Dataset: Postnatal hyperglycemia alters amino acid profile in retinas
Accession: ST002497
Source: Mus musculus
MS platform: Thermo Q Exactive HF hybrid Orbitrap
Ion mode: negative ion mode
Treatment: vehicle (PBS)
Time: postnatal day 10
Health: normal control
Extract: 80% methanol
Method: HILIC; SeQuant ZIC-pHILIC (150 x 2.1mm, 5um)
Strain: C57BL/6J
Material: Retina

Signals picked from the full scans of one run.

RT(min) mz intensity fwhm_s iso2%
11.52 167.0426 1.2e5 15 -
11.52 324.0930 5.3e4 24 -
11.54 214.0477 1.0e5 15 -
11.54 382.0999 1.0e5 12 -
11.54 152.0011 5.2e4 11 -
11.54 661.1044 3.0e4 19 -
11.56 341.1083 1.3e5 15 -
11.56 235.9992 2.7e4 6 -
11.56 321.1296 2.3e4 7 -
11.59 466.1233 8.1e4 17 -
11.59 322.0776 2.5e4 7 -
11.61 337.0772 1.4e5 10 -
11.61 350.0723 1.2e5 12 -
11.61 308.0983 1.2e5 8 -
11.61 338.0726 5.5e4 15 -
11.61 192.0324 4.7e4 18 -
11.61 328.1272 4.6e4 11 -
11.61 258.0379 3.7e4 8 -
11.61 254.0333 3.4e4 11 -
11.61 433.1130 3.4e4 8 -
11.61 91.0387 2.6e4 19 -
11.61 146.1718 2.2e4 17 -
11.61 145.9168 2.0e4 15 -
11.64 299.0549 1.5e5 11 -
11.64 432.0873 1.4e5 8 -
11.64 113.0344 1.2e5 15 -
11.64 454.1262 7.1e4 11 -
11.64 366.0673 3.7e4 17 -
11.64 134.0480 3.5e4 12 -
11.64 107.0653 3.3e4 13 -
11.64 96.9836 3.0e4 56 -
11.64 199.1693 2.7e4 34 -
11.64 488.1616 2.5e4 11 -
11.64 476.1083 2.4e4 11 -
11.64 418.1024 2.0e4 11 -
11.66 293.0986 1.4e5 13 -
11.66 173.9145 8.4e4 9 -
11.66 188.0667 4.3e4 14 -
11.66 102.0359 4.3e4 20 -
11.66 128.0079 2.6e4 14 -
11.66 461.7678 2.5e4 23 -
11.66 482.1207 2.5e4 12 -
11.66 146.5306 2.0e4 10 -
11.69 146.1414 1.1e5 6 -
11.69 174.1653 9.0e4 6 -
11.69 151.0550 4.5e4 14 -
11.69 202.0023 3.7e4 12 -
11.69 159.0288 3.5e4 18 -
11.69 243.9880 2.6e4 17 -
11.69 186.9976 2.1e4 16 -
11.69 137.1032 1.8e4 46 -
11.71 156.0291 1.4e5 18 -
11.71 476.1647 1.1e5 9 -
11.71 349.0884 7.3e4 14 -
11.71 351.0934 5.1e4 14 -
11.71 102.0733 4.5e4 14 -
11.71 128.0601 2.5e4 14 -
11.71 135.0439 2.5e4 12 -
11.71 173.4100 2.1e4 11 -
11.71 262.9728 2.0e4 11 -
11.71 191.0549 1.7e4 33 -
11.74 168.0422 1.1e5 14 -
11.74 247.0928 7.1e4 14 -
11.74 314.1118 6.7e4 12 -
11.74 244.1268 6.1e4 14 -
11.74 469.1259 5.2e4 14 -
11.74 226.0479 4.2e4 12 -
11.74 196.0217 4.1e4 16 -
11.74 96.9854 4.1e4 17 -
11.74 659.2312 3.6e4 6 -
11.74 343.0755 3.6e4 9 -
11.74 100.0391 2.6e4 27 -
11.74 113.0231 2.3e4 58 -
11.74 498.1467 2.3e4 9 -
11.74 512.1774 2.2e4 9 -
11.74 226.2677 2.1e4 17 -
11.74 628.5070 1.9e4 30 -
11.77 427.1246 1.1e5 11 -
11.77 280.0352 1.0e5 11 -
11.77 154.0263 6.7e4 15 -
11.77 357.1064 6.5e4 11 -
11.77 175.0010 3.7e4 14 -
11.77 365.1240 3.3e4 9 -
11.77 98.9725 3.0e4 9 -
11.77 245.0557 2.5e4 14 -
11.79 80.9639 8.4e4 40 -
11.79 181.0129 6.4e4 19 -
11.79 123.9919 4.9e4 11 -
11.79 222.8654 4.5e4 10 -
11.79 180.9509 3.2e4 17 -
11.79 124.0314 2.6e4 9 -
11.79 193.0131 2.5e4 7 -
11.79 241.0111 2.5e4 19 -
11.79 129.0908 2.4e4 15 -
11.82 105.9347 1.1e5 82 -
11.82 125.8990 6.5e4 29 -
11.82 301.0648 5.5e4 9 -
11.82 243.0746 4.3e4 15 -
11.82 462.1491 3.0e4 11 -
11.82 228.0634 2.6e4 12 -
